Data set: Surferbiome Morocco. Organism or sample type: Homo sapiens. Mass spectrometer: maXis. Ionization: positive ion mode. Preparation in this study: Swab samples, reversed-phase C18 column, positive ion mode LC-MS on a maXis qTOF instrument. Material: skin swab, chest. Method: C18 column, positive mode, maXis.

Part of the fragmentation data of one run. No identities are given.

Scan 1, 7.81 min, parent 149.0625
STRONG (above 40% of base peak):
149.062
MEDIUM (10-40%):
116.953, 105.037, 78.938
WEAK (below 10%):
81.892

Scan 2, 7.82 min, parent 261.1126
STRONG (above 40% of base peak):
261.113
MEDIUM (10-40%):
259.180, 249.170, 227.138, 207.138, 167.104, 124.997, 107.055, 95.049
WEAK (below 10%):
245.142, 243.132, 226.151, 225.141, 137.098

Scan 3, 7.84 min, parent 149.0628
STRONG (above 40% of base peak):
149.063, 105.036
MEDIUM (10-40%):
112.370, 89.691
WEAK (below 10%):
142.776, 128.702, 106.747

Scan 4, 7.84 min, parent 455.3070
STRONG (above 40% of base peak):
375.346, 151.099
MEDIUM (10-40%):
437.346, 426.714, 377.360, 376.350, 331.192, 217.201, 207.141, 181.092, 155.113, 154.123, 133.105, 127.151, 121.101, 116.073, 109.107, 89.064

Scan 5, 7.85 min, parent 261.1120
STRONG (above 40% of base peak):
261.112
MEDIUM (10-40%):
138.100, 104.992, 86.945
WEAK (below 10%):
258.915, 243.889, 226.118, 225.152, 223.819, 207.095, 141.114, 137.135

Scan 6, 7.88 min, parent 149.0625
STRONG (above 40% of base peak):
149.063
MEDIUM (10-40%):
105.039
WEAK (below 10%):
141.847, 78.044

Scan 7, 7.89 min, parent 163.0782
STRONG (above 40% of base peak):
163.080, 105.037
MEDIUM (10-40%):
126.961, 117.963, 96.013, 91.049
WEAK (below 10%):
137.932

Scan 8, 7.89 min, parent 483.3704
STRONG (above 40% of base peak):
483.374, 481.359
MEDIUM (10-40%):
463.346, 462.719, 448.422, 427.347, 386.382, 311.268, 213.160, 209.122, 195.105, 189.115, 172.111, 161.131, 154.098, 153.125, 125.097, 89.060

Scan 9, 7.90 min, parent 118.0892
STRONG (above 40% of base peak):
118.091
MEDIUM (10-40%):
91.262

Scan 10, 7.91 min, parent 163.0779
STRONG (above 40% of base peak):
163.079, 131.054, 105.037
MEDIUM (10-40%):
124.101, 122.105, 116.961, 106.042, 102.122

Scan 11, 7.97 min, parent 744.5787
STRONG (above 40% of base peak):
744.581, 338.107, 261.108, 177.109, 177.056, 133.088, 117.096, 87.048
MEDIUM (10-40%):
741.010, 700.441, 516.852, 394.201, 389.248, 271.132, 233.177, 155.146, 109.064, 98.980

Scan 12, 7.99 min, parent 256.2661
STRONG (above 40% of base peak):
256.267
MEDIUM (10-40%):
238.254, 237.224, 219.122, 186.207, 163.077, 135.117, 121.108, 117.965, 117.093, 107.088, 83.088
WEAK (below 10%):
239.157, 239.129, 237.150, 219.213, 170.101, 79.048

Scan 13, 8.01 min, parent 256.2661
STRONG (above 40% of base peak):
256.265
MEDIUM (10-40%):
249.051, 240.125, 239.172, 239.137, 237.233, 229.222, 219.133, 214.026, 208.186, 191.991, 177.170, 163.082, 144.826, 131.056, 127.984, 109.064, 91.055

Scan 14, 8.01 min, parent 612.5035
STRONG (above 40% of base peak):
530.413, 529.410
MEDIUM (10-40%):
612.503, 531.414, 133.088
WEAK (below 10%):
595.483, 530.496, 529.479, 486.395, 425.341, 287.217, 279.238, 261.204, 243.219, 195.113, 117.092, 95.092, 89.061

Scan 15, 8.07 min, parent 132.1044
STRONG (above 40% of base peak):
132.105, 86.098
MEDIUM (10-40%):
111.024
WEAK (below 10%):
126.958, 120.966, 116.974, 115.968, 105.845, 94.935, 86.960, 79.025

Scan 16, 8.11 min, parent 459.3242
STRONG (above 40% of base peak):
459.326
MEDIUM (10-40%):
457.371, 457.311, 456.357, 440.336, 416.357, 380.345, 377.266, 306.217, 219.218, 193.171, 177.117, 163.117, 158.960, 139.118, 137.135, 117.090, 107.092

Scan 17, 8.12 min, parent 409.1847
STRONG (above 40% of base peak):
172.118
MEDIUM (10-40%):
204.090, 173.121, 116.054
WEAK (below 10%):
324.307, 246.247, 246.213, 217.163, 206.088, 198.994, 172.077, 171.116, 166.881, 151.156, 142.078, 122.105, 118.047, 81.070

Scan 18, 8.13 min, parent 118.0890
STRONG (above 40% of base peak):
118.090
MEDIUM (10-40%):
100.077

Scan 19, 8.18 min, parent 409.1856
STRONG (above 40% of base peak):
204.089, 172.116
MEDIUM (10-40%):
407.358, 390.331, 375.323, 267.229, 223.133, 214.174, 201.049, 187.157, 174.122, 172.147, 151.169, 149.137, 116.057, 113.141, 111.082, 85.121

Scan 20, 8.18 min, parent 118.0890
STRONG (above 40% of base peak):
118.089
MEDIUM (10-40%):
114.953, 76.932

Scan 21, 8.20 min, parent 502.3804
STRONG (above 40% of base peak):
499.401, 480.835, 455.343, 267.152, 263.119, 262.123, 261.111, 251.207, 209.122, 173.155, 173.122, 153.091, 148.119, 118.095, 117.098, 115.120, 77.998
MEDIUM (10-40%):
349.266

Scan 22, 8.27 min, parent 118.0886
STRONG (above 40% of base peak):
118.089
MEDIUM (10-40%):
99.406, 97.169, 85.303
WEAK (below 10%):
102.395

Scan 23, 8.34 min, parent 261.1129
STRONG (above 40% of base peak):
261.112
MEDIUM (10-40%):
247.876, 245.023, 243.988, 227.165, 212.792, 208.981, 202.863, 201.075, 177.120, 175.992, 167.115, 95.053, 85.030
WEAK (below 10%):
243.154, 240.862, 225.079, 185.099

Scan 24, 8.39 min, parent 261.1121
STRONG (above 40% of base peak):
261.114
MEDIUM (10-40%):
259.116, 244.181, 235.082, 225.150, 209.153, 208.949, 208.148, 200.098, 200.075, 198.014, 184.100, 183.146, 127.097, 108.088
WEAK (below 10%):
148.907

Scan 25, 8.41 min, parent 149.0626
STRONG (above 40% of base peak):
149.061
MEDIUM (10-40%):
143.054, 132.091, 126.967, 121.031, 116.978, 106.037, 105.035, 91.057

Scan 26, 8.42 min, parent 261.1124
STRONG (above 40% of base peak):
261.114
MEDIUM (10-40%):
225.153, 180.116, 177.128, 149.106
WEAK (below 10%):
245.880, 227.168, 192.040, 167.112, 163.112, 123.071

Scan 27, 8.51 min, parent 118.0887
STRONG (above 40% of base peak):
118.088
WEAK (below 10%):
118.352

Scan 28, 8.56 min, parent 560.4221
STRONG (above 40% of base peak):
175.133, 173.158, 117.091, 115.114, 101.096
MEDIUM (10-40%):
558.442, 339.216, 337.104, 291.219, 233.176, 231.149, 227.087, 176.137, 174.160, 161.052, 116.116, 115.077, 108.087

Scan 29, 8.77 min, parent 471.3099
STRONG (above 40% of base peak):
471.312
MEDIUM (10-40%):
469.387, 469.347, 275.210, 267.197, 261.108, 233.072, 172.117, 155.109, 149.059, 139.146, 132.106, 116.056, 115.081, 86.096
WEAK (below 10%):
431.382, 190.163, 143.071

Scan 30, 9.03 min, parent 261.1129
STRONG (above 40% of base peak):
261.114
MEDIUM (10-40%):
189.008, 149.101
WEAK (below 10%):
259.298, 258.906, 258.822, 245.216, 245.154, 244.093, 238.225, 184.105, 178.896, 176.871, 153.100, 147.081, 139.076, 96.090, 75.094

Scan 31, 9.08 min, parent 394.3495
STRONG (above 40% of base peak):
394.349
MEDIUM (10-40%):
377.325, 322.249
WEAK (below 10%):
358.174, 352.289, 349.184, 323.260, 305.161, 267.132, 259.094, 198.017, 195.146, 195.118, 159.121, 152.101, 135.096, 133.106, 85.105

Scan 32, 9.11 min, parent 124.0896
STRONG (above 40% of base peak):
124.090
WEAK (below 10%):
115.970, 107.063, 86.015

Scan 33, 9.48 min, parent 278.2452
STRONG (above 40% of base peak):
278.246, 233.179
MEDIUM (10-40%):
234.182, 218.150, 217.143, 205.145, 204.132, 191.123, 189.110, 179.124, 155.171, 155.116, 117.096, 116.082, 105.091
WEAK (below 10%):
219.093, 180.829, 173.165

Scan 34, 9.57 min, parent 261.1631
STRONG (above 40% of base peak):
261.166
WEAK (below 10%):
259.054, 243.933, 225.205, 225.185, 219.202, 217.211, 207.146, 176.145, 172.152, 170.180, 165.828, 161.002, 138.129, 134.061

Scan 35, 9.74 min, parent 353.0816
STRONG (above 40% of base peak):
351.217
MEDIUM (10-40%):
351.188, 351.181, 351.115, 350.992, 336.265, 334.299, 333.201, 291.172, 228.930, 175.162, 157.882, 149.031, 123.122
WEAK (below 10%):
353.077, 344.841, 121.027, 117.105

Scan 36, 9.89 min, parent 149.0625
STRONG (above 40% of base peak):
149.063
MEDIUM (10-40%):
126.003, 116.976, 106.041, 105.037
WEAK (below 10%):
124.972, 123.966, 96.071, 80.950

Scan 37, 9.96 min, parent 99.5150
STRONG (above 40% of base peak):
97.012, 88.007
MEDIUM (10-40%):
98.009, 89.003, 87.006
WEAK (below 10%):
96.010, 93.996, 93.004, 92.953, 84.046, 83.999, 82.097, 79.999, 79.002, 78.000

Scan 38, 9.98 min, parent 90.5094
STRONG (above 40% of base peak):
88.006, 87.006
MEDIUM (10-40%):
89.006, 88.026, 79.019, 77.998
WEAK (below 10%):
84.995, 83.999, 79.999
